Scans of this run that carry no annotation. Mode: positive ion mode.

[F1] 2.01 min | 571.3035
120.081 ... 9, 133.060 ... 7, 185.056 ... 6, 187.108 ... 60, 197.129 ... 8
213.087 ... 16, 215.139 ... 51, 216.141 ... 6, 217.133 ... 8, 226.118 ... 8
229.155 ... 5, 230.114 ... 100, 231.116 ... 12, 243.133 ... 25, 245.129 ... 6
258.107 ... 6, 268.092 ... 21, 286.103 ... 14, 329.181 ... 8, 331.162 ... 12
367.159 ... 8, 428.210 ... 14

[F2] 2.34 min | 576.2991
110.071 ... 22, 120.081 ... 30, 155.093 ... 18, 195.113 ... 11, 215.138 ... 16
217.122 ... 68, 226.118 ... 27, 229.155 ... 29, 235.119 ... 39, 245.129 ... 28
249.097 ... 13, 259.135 ... 13, 266.125 ... 38, 314.171 ... 100, 315.170 ... 16
331.161 ... 43, 363.177 ... 37, 376.189 ... 13, 428.213 ... 71, 429.216 ... 17
500.236 ... 12, 573.313 ... 11

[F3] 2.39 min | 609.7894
102.056 ... 2, 129.103 ... 3, 147.112 ... 3, 167.081 ... 4, 169.133 ... 4
185.091 ... 2, 195.077 ... 5, 196.061 ... 7, 213.087 ... 4, 215.140 ... 100
216.143 ... 10, 217.133 ... 11, 226.154 ... 3, 244.166 ... 23, 245.128 ... 3
245.168 ... 4, 259.075 ... 5, 277.085 ... 11, 310.140 ... 2, 338.135 ... 3
455.212 ... 2, 488.286 ... 8

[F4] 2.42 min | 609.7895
129.103 ... 3, 147.113 ... 2, 167.082 ... 5, 169.134 ... 5, 185.092 ... 2
195.077 ... 6, 196.061 ... 6, 213.087 ... 6, 215.140 ... 100, 216.142 ... 11
217.134 ... 12, 226.155 ... 3, 241.081 ... 2, 244.165 ... 27, 245.168 ... 4
259.074 ... 6, 277.085 ... 11, 314.170 ... 3, 338.134 ... 3, 391.234 ... 2
488.286 ... 9, 489.289 ... 3

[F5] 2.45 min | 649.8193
110.072 ... 6, 183.150 ... 6, 195.114 ... 7, 215.138 ... 12, 217.118 ... 67
218.122 ... 11, 221.103 ... 10, 235.119 ... 13, 244.130 ... 6, 285.102 ... 16
314.171 ... 100, 315.174 ... 19, 332.651 ... 7, 349.161 ... 9, 363.177 ... 14
388.168 ... 21, 388.670 ... 6, 391.169 ... 5, 413.159 ... 12, 436.695 ... 6
479.240 ... 6, 493.234 ... 6

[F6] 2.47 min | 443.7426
110.071 ... 26, 129.102 ... 12, 155.091 ... 9, 166.061 ... 24, 183.149 ... 14
199.108 ... 8, 201.123 ... 8, 207.124 ... 14, 209.094 ... 9, 211.146 ... 8
215.139 ... 9, 217.118 ... 67, 218.121 ... 9, 235.119 ... 100, 236.122 ... 12
266.124 ... 11, 276.108 ... 9, 294.119 ... 15, 314.170 ... 32, 322.176 ... 7
363.177 ... 45, 391.173 ... 13

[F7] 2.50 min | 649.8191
110.071 ... 10, 183.149 ... 7, 199.107 ... 7, 215.138 ... 8, 217.119 ... 56
218.120 ... 7, 221.103 ... 10, 227.112 ... 6, 235.119 ... 9, 285.101 ... 16
313.104 ... 6, 314.171 ... 100, 315.173 ... 18, 332.652 ... 7, 349.161 ... 6
363.176 ... 10, 374.172 ... 7, 388.169 ... 18, 388.669 ... 9, 413.159 ... 14
459.243 ... 9, 493.237 ... 8

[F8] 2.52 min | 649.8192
110.072 ... 7, 183.150 ... 5, 215.139 ... 6, 217.118 ... 68, 218.122 ... 6
221.103 ... 8, 235.119 ... 13, 244.129 ... 8, 285.101 ... 18, 314.171 ... 100
315.173 ... 15, 332.653 ... 6, 349.161 ... 5, 363.178 ... 13, 374.173 ... 5
388.168 ... 18, 388.670 ... 9, 413.160 ... 13, 493.238 ... 6, 573.311 ... 6
647.269 ... 5, 649.819 ... 5

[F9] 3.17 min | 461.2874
98.060 ... 7, 110.072 ... 18, 120.080 ... 5, 126.055 ... 9, 157.098 ... 12
169.134 ... 21, 178.134 ... 8, 183.150 ... 10, 195.114 ... 6, 197.128 ... 16
205.101 ... 6, 211.143 ... 6, 217.133 ... 4, 223.156 ... 21, 229.155 ... 45
230.158 ... 5, 245.129 ... 4, 251.150 ... 12, 263.140 ... 100, 264.142 ... 19
360.192 ... 65, 361.195 ... 13

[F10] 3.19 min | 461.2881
98.061 ... 6, 110.072 ... 11, 120.081 ... 4, 126.056 ... 8, 157.098 ... 12
169.135 ... 24, 170.138 ... 4, 178.134 ... 5, 183.149 ... 9, 195.114 ... 6
197.129 ... 17, 205.100 ... 7, 217.135 ... 5, 223.156 ... 18, 229.155 ... 39
230.159 ... 6, 251.151 ... 8, 263.140 ... 100, 264.143 ... 20, 360.193 ... 54
361.195 ... 18, 362.199 ... 4

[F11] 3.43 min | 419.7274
120.081 ... 13, 127.087 ... 23, 133.061 ... 11, 138.128 ... 7, 155.082 ... 100
156.085 ... 8, 183.150 ... 64, 184.152 ... 7, 213.087 ... 33, 217.134 ... 68
218.137 ... 9, 230.114 ... 88, 231.117 ... 8, 240.171 ... 20, 245.129 ... 35
252.135 ... 31, 257.129 ... 7, 302.150 ... 8, 337.224 ... 43, 338.226 ... 6
365.218 ... 13, 399.203 ... 20

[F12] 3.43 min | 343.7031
110.071 ... 15, 112.088 ... 58, 113.072 ... 9, 120.081 ... 18, 127.087 ... 26
140.082 ... 10, 152.081 ... 7, 154.098 ... 19, 155.082 ... 32, 156.081 ... 9
157.108 ... 19, 169.109 ... 100, 170.111 ... 8, 183.151 ... 7, 186.135 ... 54
197.103 ... 52, 214.131 ... 95, 215.132 ... 10, 217.134 ... 28, 229.155 ... 30
294.159 ... 8, 311.183 ... 17

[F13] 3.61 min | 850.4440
132.080 ... 11, 183.150 ... 11, 201.139 ... 43, 211.144 ... 11, 217.133 ... 12
229.134 ... 33, 230.114 ... 57, 244.129 ... 14, 245.128 ... 16, 257.128 ... 77
258.132 ... 14, 326.205 ... 10, 349.222 ... 20, 360.191 ... 11, 377.218 ... 14
394.158 ... 10, 411.202 ... 33, 440.249 ... 12, 593.343 ... 34, 621.338 ... 64
622.340 ... 22, 850.444 ... 100

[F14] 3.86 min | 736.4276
116.071 ... 5, 183.148 ... 6, 197.129 ... 5, 200.138 ... 7, 201.137 ... 7
211.144 ... 4, 213.124 ... 100, 214.127 ... 11, 228.134 ... 4, 229.151 ... 7
230.114 ... 7, 250.155 ... 3, 257.128 ... 10, 308.196 ... 3, 312.193 ... 3
326.206 ... 5, 411.200 ... 4, 537.303 ... 3, 620.339 ... 3, 621.336 ... 4
638.350 ... 5, 639.351 ... 3

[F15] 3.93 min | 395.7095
91.058 ... 9, 110.071 ... 30, 116.070 ... 16, 119.049 ... 12, 120.081 ... 45
126.055 ... 9, 127.088 ... 17, 129.100 ... 9, 136.076 ... 81, 137.075 ... 12
155.081 ... 31, 183.149 ... 14, 217.133 ... 100, 218.134 ... 14, 223.154 ... 9
229.153 ... 42, 233.129 ... 45, 245.128 ... 48, 251.148 ... 12, 261.123 ... 37
262.124 ... 13, 348.164 ... 11

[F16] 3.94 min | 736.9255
116.070 ... 10, 169.133 ... 4, 183.149 ... 7, 197.128 ... 4, 200.139 ... 7
211.144 ... 8, 212.102 ... 4, 213.123 ... 100, 214.126 ... 11, 215.138 ... 8
217.132 ... 5, 226.119 ... 4, 229.153 ... 14, 230.114 ... 5, 233.127 ... 4
244.130 ... 9, 245.126 ... 5, 308.196 ... 4, 326.205 ... 7, 360.191 ... 4
440.250 ... 4, 638.348 ... 9

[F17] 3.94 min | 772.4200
183.150 ... 10, 199.108 ... 13, 211.143 ... 12, 215.139 ... 7, 217.133 ... 31
226.119 ... 22, 227.103 ... 35, 229.154 ... 19, 230.113 ... 7, 243.134 ... 8
244.129 ... 12, 245.128 ... 22, 263.138 ... 14, 268.165 ... 12, 358.197 ... 100
359.199 ... 23, 360.196 ... 7, 471.280 ... 7, 505.265 ... 8, 602.317 ... 39
603.319 ... 15, 772.421 ... 24

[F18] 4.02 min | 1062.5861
215.140 ... 33, 229.155 ... 22, 230.114 ... 16, 244.131 ... 22, 308.161 ... 12
308.196 ... 28, 316.188 ... 13, 326.209 ... 16, 383.229 ... 26, 409.244 ... 20
428.219 ... 12, 440.253 ... 19, 519.294 ... 16, 537.303 ... 29, 619.345 ... 13
620.344 ... 19, 638.352 ... 100, 639.354 ... 29, 848.452 ... 40, 849.456 ... 16
852.485 ... 85, 853.487 ... 46

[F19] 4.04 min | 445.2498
119.051 ... 4, 120.083 ... 8, 127.088 ... 11, 136.078 ... 100, 137.081 ... 6
155.084 ... 33, 183.150 ... 6, 217.137 ... 45, 218.139 ... 8, 229.158 ... 74
230.160 ... 8, 235.147 ... 28, 245.132 ... 31, 246.134 ... 4, 252.137 ... 5
263.142 ... 9, 286.180 ... 19, 302.154 ... 5, 337.227 ... 5, 383.233 ... 21
384.236 ... 4, 399.206 ... 15

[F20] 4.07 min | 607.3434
86.098 ... 8, 116.073 ... 18, 133.065 ... 10, 136.078 ... 28, 155.084 ... 30
183.152 ... 36, 185.168 ... 19, 200.142 ... 13, 211.148 ... 20, 213.091 ... 23
213.166 ... 18, 215.143 ... 9, 217.136 ... 27, 229.157 ... 35, 230.117 ... 100
231.119 ... 12, 240.176 ... 9, 245.130 ... 25, 252.139 ... 16, 337.228 ... 36
338.230 ... 9, 365.225 ... 20

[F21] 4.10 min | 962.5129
217.138 ... 25, 227.107 ... 47, 229.159 ... 13, 245.132 ... 29, 268.170 ... 21
326.177 ... 69, 327.181 ... 9, 383.234 ... 9, 415.238 ... 10, 471.230 ... 21
473.246 ... 18, 548.281 ... 100, 549.282 ... 28, 570.301 ... 21, 641.338 ... 10
740.408 ... 28, 741.412 ... 10, 792.405 ... 76, 793.408 ... 37, 794.408 ... 11
887.479 ... 14, 962.511 ... 89

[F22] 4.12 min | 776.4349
169.136 ... 6, 197.132 ... 10, 230.117 ... 19, 245.117 ... 100, 246.120 ... 11
296.200 ... 16, 298.179 ... 6, 331.166 ... 12, 342.186 ... 8, 355.166 ... 6
395.270 ... 8, 397.249 ... 5, 455.271 ... 11, 472.297 ... 5, 496.319 ... 5
583.331 ... 27, 584.333 ... 9, 626.359 ... 8, 707.419 ... 11, 708.416 ... 5
725.429 ... 15, 726.430 ... 6

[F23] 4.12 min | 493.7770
116.073 ... 93, 120.082 ... 16, 127.088 ... 14, 136.078 ... 100, 155.084 ... 82
171.152 ... 15, 183.152 ... 67, 184.155 ... 14, 217.136 ... 80, 218.140 ... 16
229.157 ... 41, 235.148 ... 40, 240.174 ... 22, 245.132 ... 71, 252.137 ... 41
261.129 ... 14, 263.142 ... 25, 337.227 ... 64, 338.229 ... 15, 360.196 ... 18
365.222 ... 41, 399.209 ... 37

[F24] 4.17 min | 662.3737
120.081 ... 5, 181.098 ... 5, 197.129 ... 9, 199.108 ... 10, 209.092 ... 5
217.135 ... 6, 227.103 ... 5, 244.129 ... 5, 245.114 ... 100, 246.117 ... 11
296.196 ... 6, 298.176 ... 16, 342.180 ... 13, 343.184 ... 5, 355.160 ... 7
397.244 ... 19, 398.249 ... 5, 427.270 ... 6, 455.264 ... 12, 472.291 ... 5
496.312 ... 16, 583.324 ... 14

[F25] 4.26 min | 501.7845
86.097 ... 11, 120.081 ... 16, 127.087 ... 10, 136.075 ... 47, 155.082 ... 37
183.148 ... 12, 185.164 ... 59, 186.168 ... 6, 213.159 ... 20, 217.133 ... 46
229.154 ... 100, 230.157 ... 12, 233.128 ... 13, 245.128 ... 39, 261.123 ... 14
286.175 ... 27, 287.176 ... 7, 302.149 ... 6, 358.210 ... 7, 383.227 ... 31
384.229 ... 7, 399.201 ... 12

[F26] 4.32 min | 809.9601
169.134 ... 3, 183.149 ... 2, 195.113 ... 4, 197.128 ... 4, 200.138 ... 7
211.143 ... 3, 215.139 ... 2, 228.133 ... 3, 229.153 ... 5, 230.114 ... 3
263.138 ... 36, 264.142 ... 7, 308.195 ... 4, 360.191 ... 100, 361.193 ... 22
362.197 ... 4, 409.241 ... 3, 459.258 ... 4, 537.299 ... 3, 620.338 ... 2
638.347 ... 6, 639.350 ... 3

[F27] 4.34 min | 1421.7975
204.088 ... 13, 211.142 ... 9, 215.137 ... 9, 230.114 ... 12, 274.090 ... 9
326.205 ... 10, 344.182 ... 29, 345.185 ... 10, 395.262 ... 10, 397.243 ... 25
428.213 ... 10, 496.312 ... 31, 497.316 ... 12, 583.321 ... 37, 584.325 ... 11
593.363 ... 13, 926.493 ... 100, 927.497 ... 59, 928.502 ... 13, 1078.629 ... 30
1079.624 ... 12, 1421.798 ... 81

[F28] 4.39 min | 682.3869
120.080 ... 19, 169.133 ... 29, 183.149 ... 40, 197.128 ... 39, 211.146 ... 24
215.139 ... 17, 226.118 ... 32, 227.107 ... 18, 229.154 ... 38, 230.112 ... 45
243.135 ... 23, 245.122 ... 20, 263.138 ... 79, 326.143 ... 21, 326.207 ... 18
340.161 ... 37, 344.184 ... 19, 360.192 ... 100, 361.194 ... 30, 395.266 ... 19
453.245 ... 32, 583.323 ... 24

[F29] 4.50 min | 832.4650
155.081 ... 14, 183.149 ... 11, 197.129 ... 12, 211.144 ... 18, 215.137 ... 15
217.128 ... 10, 227.101 ... 13, 229.154 ... 39, 230.111 ... 21, 244.127 ... 36
245.113 ... 100, 246.116 ... 15, 252.146 ... 11, 326.205 ... 23, 344.180 ... 11
365.231 ... 11, 393.229 ... 13, 455.261 ... 11, 583.321 ... 31, 589.349 ... 18
827.425 ... 15, 832.466 ... 62

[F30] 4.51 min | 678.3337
116.071 ... 9, 183.149 ... 55, 184.153 ... 7, 211.144 ... 51, 212.146 ... 7
229.155 ... 9, 240.051 ... 7, 258.062 ... 16, 259.064 ... 3, 325.140 ... 100
326.142 ... 20, 326.206 ... 22, 327.145 ... 2, 327.211 ... 4, 353.134 ... 43
354.138 ... 10, 450.187 ... 9, 451.188 ... 2, 535.274 ... 2, 563.268 ... 5
564.271 ... 2, 678.334 ... 2

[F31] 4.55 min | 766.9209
169.134 ... 45, 197.129 ... 20, 199.107 ... 24, 227.102 ... 51, 229.117 ... 15
292.128 ... 17, 296.195 ... 17, 310.140 ... 35, 342.180 ... 15, 344.180 ... 92
345.184 ... 19, 381.213 ... 56, 409.207 ... 100, 410.212 ... 23, 427.270 ... 16
455.263 ... 34, 480.282 ... 26, 508.275 ... 86, 509.280 ... 18, 583.322 ... 85
584.325 ... 27, 607.347 ... 16

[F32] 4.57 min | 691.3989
120.081 ... 39, 183.113 ... 17, 183.149 ... 45, 195.113 ... 18, 199.106 ... 49
211.144 ... 49, 217.132 ... 36, 227.102 ... 58, 229.120 ... 25, 229.154 ... 23
245.127 ... 34, 250.117 ... 33, 308.196 ... 19, 326.206 ... 18, 342.179 ... 50
344.180 ... 100, 427.268 ... 20, 455.264 ... 36, 472.293 ... 27, 486.268 ... 23
583.322 ... 69, 584.325 ... 28

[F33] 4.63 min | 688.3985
110.071 ... 18, 116.071 ... 14, 183.149 ... 64, 199.107 ... 21, 211.144 ... 95
222.123 ... 49, 227.103 ... 17, 229.155 ... 30, 250.119 ... 100, 251.120 ... 21
326.206 ... 49, 327.209 ... 13, 335.206 ... 16, 342.181 ... 22, 344.181 ... 20
363.201 ... 65, 364.203 ... 18, 460.254 ... 22, 472.288 ... 14, 573.337 ... 25
583.323 ... 31, 688.399 ... 47

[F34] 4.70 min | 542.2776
116.070 ... 30, 120.080 ... 36, 136.076 ... 100, 155.080 ... 44, 167.082 ... 16
183.148 ... 48, 187.107 ... 22, 213.086 ... 71, 217.134 ... 42, 229.154 ... 48
240.170 ... 20, 245.128 ... 33, 252.133 ... 27, 261.128 ... 16, 266.129 ... 37
284.159 ... 44, 312.154 ... 27, 337.221 ... 36, 365.217 ... 29, 447.220 ... 29
466.230 ... 19, 475.218 ... 21

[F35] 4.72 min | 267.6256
103.054 ... 10, 110.072 ... 46, 111.075 ... 6, 112.070 ... 5, 112.095 ... 5
136.061 ... 6, 140.050 ... 31, 147.112 ... 8, 167.060 ... 100, 168.065 ... 9
169.066 ... 6, 178.135 ... 6, 181.076 ... 7, 184.080 ... 5, 184.801 ... 5
185.071 ... 38, 186.071 ... 10, 195.056 ... 7, 212.082 ... 8, 213.069 ... 15
227.115 ... 5, 262.136 ... 5

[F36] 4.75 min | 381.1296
84.045 ... 4, 91.056 ... 4, 111.119 ... 4, 116.071 ... 5, 129.103 ... 6
167.059 ... 7, 169.078 ... 8, 185.071 ... 9, 187.989 ... 4, 195.124 ... 7
214.047 ... 4, 215.060 ... 5, 230.157 ... 4, 247.110 ... 5, 254.165 ... 4
280.146 ... 12, 290.143 ... 6, 292.186 ... 4, 295.117 ... 7, 299.021 ... 4
299.143 ... 5, 381.130 ... 100

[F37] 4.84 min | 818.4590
110.070 ... 24, 136.077 ... 20, 183.146 ... 35, 195.113 ... 27, 199.108 ... 48
215.139 ... 40, 217.132 ... 25, 227.102 ... 64, 229.155 ... 55, 230.113 ... 29
230.156 ... 33, 244.128 ... 21, 245.113 ... 35, 310.212 ... 46, 326.207 ... 23
344.180 ... 100, 344.230 ... 20, 390.122 ... 35, 428.217 ... 22, 442.247 ... 23
455.263 ... 24, 710.419 ... 21

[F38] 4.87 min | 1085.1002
227.103 ... 32, 296.198 ... 10, 308.194 ... 10, 337.222 ... 12, 342.178 ... 10
344.179 ... 100, 345.183 ... 18, 365.218 ... 21, 409.242 ... 14, 537.302 ... 12
577.297 ... 12, 583.320 ... 37, 609.341 ... 16, 620.346 ... 10, 638.349 ... 20
839.421 ... 13, 848.463 ... 10, 926.496 ... 27, 927.495 ... 20, 1032.605 ... 20
1033.609 ... 11, 1083.545 ... 59

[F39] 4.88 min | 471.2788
110.071 ... 5, 110.097 ... 11, 116.073 ... 8, 118.088 ... 5, 120.081 ... 6
129.101 ... 6, 155.118 ... 10, 167.119 ... 4, 195.113 ... 8, 213.123 ... 10
223.180 ... 35, 229.156 ... 4, 243.129 ... 4, 266.129 ... 5, 269.185 ... 100
270.188 ... 14, 280.139 ... 7, 312.191 ... 59, 313.194 ... 6, 326.204 ... 25
354.202 ... 4, 358.197 ... 6

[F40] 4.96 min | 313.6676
105.039 ... 4, 116.071 ... 26, 120.053 ... 6, 146.033 ... 11, 160.050 ... 4
163.061 ... 6, 166.101 ... 4, 175.062 ... 5, 186.101 ... 7, 188.045 ... 49
189.047 ... 5, 189.077 ... 13, 205.071 ... 22, 206.056 ... 34, 217.073 ... 14
231.089 ... 12, 231.123 ... 32, 232.128 ... 5, 245.061 ... 4, 273.134 ... 100
274.136 ... 19, 301.128 ... 11

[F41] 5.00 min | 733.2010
97.028 ... 29, 120.082 ... 18, 127.039 ... 100, 141.018 ... 37, 145.049 ... 99
146.058 ... 18, 163.059 ... 89, 169.049 ... 71, 183.148 ... 22, 187.060 ... 85
205.071 ... 96, 215.054 ... 41, 229.154 ... 81, 233.062 ... 22, 244.128 ... 26
285.061 ... 21, 310.078 ... 43, 345.082 ... 19, 363.091 ... 53, 387.208 ... 18
391.096 ... 24, 516.200 ... 19

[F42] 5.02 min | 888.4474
129.099 ... 3, 155.082 ... 8, 199.104 ... 4, 227.102 ... 4, 229.154 ... 64
230.113 ... 3, 230.158 ... 8, 244.129 ... 4, 252.132 ... 6, 270.148 ... 4
286.175 ... 20, 287.181 ... 4, 326.206 ... 3, 337.222 ... 6, 344.183 ... 4
359.160 ... 25, 360.165 ... 4, 365.216 ... 7, 383.228 ... 100, 384.230 ... 23
385.233 ... 4, 506.226 ... 11

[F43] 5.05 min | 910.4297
110.073 ... 15, 120.080 ... 16, 171.109 ... 18, 229.154 ... 43, 239.132 ... 15
244.132 ... 23, 245.114 ... 23, 258.109 ... 16, 266.161 ... 16, 303.180 ... 17
326.207 ... 18, 343.186 ... 16, 344.179 ... 23, 365.214 ... 16, 383.238 ... 16
536.250 ... 19, 583.322 ... 20, 588.312 ... 16, 622.019 ... 18, 627.358 ... 19
797.357 ... 16, 910.428 ... 100

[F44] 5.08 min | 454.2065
110.071 ... 12, 116.068 ... 6, 159.090 ... 6, 167.060 ... 6, 173.126 ... 5
185.070 ... 21, 194.077 ... 5, 195.053 ... 8, 197.102 ... 5, 211.149 ... 8
212.077 ... 24, 213.066 ... 10, 214.073 ... 7, 238.089 ... 5, 255.148 ... 7
280.144 ... 100, 281.146 ... 22, 285.185 ... 7, 296.124 ... 6, 308.133 ... 8
309.145 ... 7, 353.174 ... 5

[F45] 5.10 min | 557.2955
84.079 ... 9, 116.073 ... 12, 120.081 ... 24, 126.058 ... 13, 130.051 ... 10
155.087 ... 13, 167.060 ... 11, 167.119 ... 14, 170.117 ... 10, 223.030 ... 11
229.156 ... 27, 231.092 ... 9, 244.127 ... 10, 263.138 ... 78, 264.112 ... 16
264.145 ... 11, 280.144 ... 36, 292.109 ... 14, 295.162 ... 31, 327.135 ... 9
360.189 ... 100, 361.194 ... 18

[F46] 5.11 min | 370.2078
120.081 ... 8, 167.057 ... 11, 178.061 ... 32, 183.055 ... 8, 185.072 ... 46
186.077 ... 17, 188.044 ... 37, 195.055 ... 10, 206.053 ... 37, 211.051 ... 29
212.099 ... 9, 213.068 ... 23, 229.059 ... 14, 229.154 ... 10, 248.117 ... 9
257.053 ... 20, 266.127 ... 86, 267.132 ... 10, 273.134 ... 100, 274.138 ... 9
301.130 ... 10, 329.197 ... 9

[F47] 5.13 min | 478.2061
105.034 ... 100, 110.071 ... 28, 116.068 ... 14, 120.082 ... 15, 130.064 ... 13
146.035 ... 16, 146.061 ... 11, 175.125 ... 11, 183.148 ... 12, 211.143 ... 12
212.130 ... 24, 223.136 ... 11, 231.124 ... 32, 238.097 ... 15, 267.089 ... 24
268.073 ... 21, 269.076 ... 12, 279.087 ... 11, 335.150 ... 86, 336.153 ... 17
379.216 ... 13, 478.206 ... 49

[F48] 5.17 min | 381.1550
77.038 ... 5, 84.081 ... 4, 87.102 ... 4, 105.034 ... 100, 106.037 ... 10
115.958 ... 5, 120.082 ... 4, 146.035 ... 15, 156.075 ... 5, 163.060 ... 12
164.064 ... 5, 169.072 ... 4, 185.069 ... 4, 186.101 ... 14, 204.110 ... 4
214.101 ... 7, 231.123 ... 30, 240.076 ... 4, 302.198 ... 5, 335.139 ... 4
337.163 ... 5, 381.153 ... 37

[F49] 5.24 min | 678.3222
116.071 ... 12, 183.149 ... 76, 184.152 ... 11, 191.101 ... 2, 211.143 ... 69
212.146 ... 7, 226.154 ... 2, 229.155 ... 20, 240.040 ... 13, 258.049 ... 25
259.052 ... 7, 260.058 ... 3, 325.129 ... 100, 326.131 ... 24, 326.207 ... 22
327.211 ... 5, 353.122 ... 56, 354.127 ... 17, 355.134 ... 4, 450.174 ... 18
451.176 ... 7, 563.260 ... 4

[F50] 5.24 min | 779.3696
185.071 ... 2, 198.123 ... 2, 211.145 ... 2, 226.119 ... 16, 227.116 ... 2
229.153 ... 3, 280.143 ... 63, 281.146 ... 12, 282.145 ... 2, 308.138 ... 100
309.140 ... 28, 310.142 ... 4, 355.160 ... 6, 357.174 ... 2, 375.187 ... 3
426.242 ... 2, 454.230 ... 2, 455.208 ... 3, 472.238 ... 19, 473.241 ... 6
533.254 ... 2, 779.370 ... 2

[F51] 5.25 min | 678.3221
110.071 ... 10, 116.070 ... 14, 183.150 ... 77, 184.149 ... 11, 211.143 ... 58
212.146 ... 10, 229.153 ... 13, 230.154 ... 5, 240.037 ... 12, 241.041 ... 4
258.051 ... 24, 325.128 ... 100, 325.189 ... 4, 326.131 ... 20, 326.208 ... 13
327.207 ... 9, 341.186 ... 5, 353.123 ... 55, 354.126 ... 11, 450.173 ... 14
451.183 ... 4, 564.265 ... 4

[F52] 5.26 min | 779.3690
120.079 ... 2, 183.152 ... 2, 198.123 ... 2, 199.181 ... 2, 213.062 ... 2
226.117 ... 13, 229.128 ... 2, 229.150 ... 4, 244.128 ... 2, 258.105 ... 3
280.143 ... 78, 281.149 ... 13, 282.148 ... 2, 308.138 ... 100, 309.140 ... 22
310.139 ... 3, 326.206 ... 2, 355.160 ... 7, 357.177 ... 5, 397.135 ... 2
472.238 ... 17, 473.239 ... 4

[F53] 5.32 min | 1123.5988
150.073 ... 19, 199.108 ... 22, 229.151 ... 19, 245.122 ... 24, 295.163 ... 76
296.165 ... 32, 342.179 ... 25, 344.180 ... 69, 392.214 ... 65, 454.231 ... 18
511.287 ... 33, 512.283 ... 21, 539.283 ... 100, 540.287 ... 38, 555.320 ... 19
583.320 ... 54, 584.324 ... 32, 652.368 ... 83, 653.369 ... 52, 780.429 ... 34
781.414 ... 28, 1084.321 ... 19

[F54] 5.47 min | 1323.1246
136.077 ... 16, 159.091 ... 25, 258.123 ... 16, 300.100 ... 23, 318.113 ... 49
319.115 ... 19, 322.150 ... 17, 350.150 ... 14, 377.179 ... 22, 378.186 ... 16
403.199 ... 14, 431.193 ... 100, 432.195 ... 26, 544.277 ... 80, 545.275 ... 19
707.342 ... 34, 708.339 ... 15, 822.373 ... 17, 985.428 ... 14, 1098.512 ... 28
1099.527 ... 15, 1211.595 ... 16

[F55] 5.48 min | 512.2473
95.091 ... 8, 110.072 ... 7, 129.101 ... 13, 135.120 ... 9, 136.077 ... 17
164.060 ... 7, 183.234 ... 8, 208.110 ... 12, 212.085 ... 10, 213.066 ... 22
249.128 ... 7, 262.139 ... 9, 263.109 ... 7, 278.142 ... 7, 280.144 ... 100
281.148 ... 19, 308.139 ... 32, 309.140 ... 9, 326.210 ... 9, 341.202 ... 7
447.916 ... 8, 473.110 ... 7

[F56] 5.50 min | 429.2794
49.966 ... 7, 99.047 ... 6, 110.076 ... 5, 111.077 ... 6, 113.027 ... 7
120.080 ... 9, 129.105 ... 5, 133.062 ... 12, 145.118 ... 5, 158.091 ... 9
162.098 ... 5, 170.048 ... 5, 251.006 ... 5, 266.133 ... 7, 280.145 ... 8
312.093 ... 5, 349.171 ... 5, 349.693 ... 8, 379.711 ... 6, 383.213 ... 5
387.233 ... 6, 429.281 ... 100

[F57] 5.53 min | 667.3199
84.083 ... 1, 116.074 ... 2, 136.074 ... 1, 167.060 ... 2, 185.070 ... 4
186.074 ... 1, 195.055 ... 2, 213.065 ... 5, 264.112 ... 100, 265.115 ... 22
266.120 ... 1, 292.107 ... 90, 293.110 ... 18, 294.113 ... 4, 622.027 ... 1

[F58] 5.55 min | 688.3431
116.071 ... 10, 183.149 ... 70, 184.152 ... 11, 211.143 ... 70, 212.147 ... 10
229.154 ... 10, 230.160 ... 2, 250.059 ... 11, 251.063 ... 2, 268.071 ... 28
269.074 ... 7, 279.086 ... 3, 326.206 ... 23, 327.210 ... 6, 335.149 ... 100
336.152 ... 22, 337.154 ... 4, 363.143 ... 69, 364.146 ... 15, 460.194 ... 15
461.200 ... 5, 573.279 ... 5

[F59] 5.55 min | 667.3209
136.078 ... 1, 167.059 ... 5, 183.145 ... 1, 185.072 ... 4, 186.073 ... 1
195.055 ... 3, 213.065 ... 5, 214.070 ... 1, 229.155 ... 2, 245.123 ... 1
263.139 ... 1, 264.113 ... 100, 265.115 ... 15, 266.117 ... 2, 292.107 ... 93
293.110 ... 22, 294.112 ... 2, 311.141 ... 1, 360.190 ... 2, 439.175 ... 1
622.027 ... 2, 623.026 ... 1

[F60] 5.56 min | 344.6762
77.040 ... 5, 105.034 ... 45, 116.071 ... 44, 125.070 ... 5, 163.033 ... 5
185.071 ... 5, 194.072 ... 7, 222.064 ... 6, 229.108 ... 5, 240.077 ... 6
250.059 ... 41, 251.064 ... 8, 264.098 ... 5, 267.090 ... 16, 268.071 ... 79
269.073 ... 14, 270.078 ... 6, 279.087 ... 5, 307.081 ... 7, 335.149 ... 100
336.151 ... 25, 337.159 ... 6

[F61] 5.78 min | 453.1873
84.084 ... 15, 96.088 ... 13, 110.070 ... 19, 116.075 ... 19, 129.103 ... 11
133.071 ... 11, 136.932 ... 11, 173.118 ... 11, 229.157 ... 11, 256.261 ... 11
266.122 ... 15, 294.153 ... 12, 301.132 ... 11, 307.122 ... 11, 320.064 ... 12
333.233 ... 13, 373.120 ... 11, 387.196 ... 12, 409.171 ... 28, 410.174 ... 26
428.169 ... 14, 453.186 ... 100

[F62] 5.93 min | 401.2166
105.034 ... 20, 105.074 ... 14, 106.036 ... 12, 115.963 ... 26, 133.969 ... 18
145.104 ... 16, 213.071 ... 12, 229.150 ... 33, 237.105 ... 12, 250.062 ... 15
268.069 ... 30, 285.944 ... 13, 295.977 ... 15, 309.185 ... 14, 311.950 ... 16
332.120 ... 13, 335.150 ... 100, 335.209 ... 12, 336.152 ... 15, 363.142 ... 24
393.971 ... 15, 397.964 ... 15

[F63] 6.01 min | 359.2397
119.082 ... 2, 133.064 ... 7, 156.096 ... 2, 160.072 ... 2, 165.129 ... 2
167.061 ... 14, 168.058 ... 4, 172.118 ... 2, 185.071 ... 15, 185.115 ... 3
186.070 ... 2, 187.110 ... 2, 213.065 ... 6, 228.117 ... 2, 296.195 ... 2
311.085 ... 3, 312.080 ... 4, 314.128 ... 5, 315.134 ... 2, 356.178 ... 2
357.255 ... 2, 359.240 ... 100

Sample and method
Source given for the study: environmental samples
Mass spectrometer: maXis
Preparation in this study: C18 reversed-phase UHPLC on a Bruker maXis Impact, positive polarity LC-MS/MS.
Material: bacterial isolate
Setting: cave
Title: Cave Bacteria Metabolic Profiling
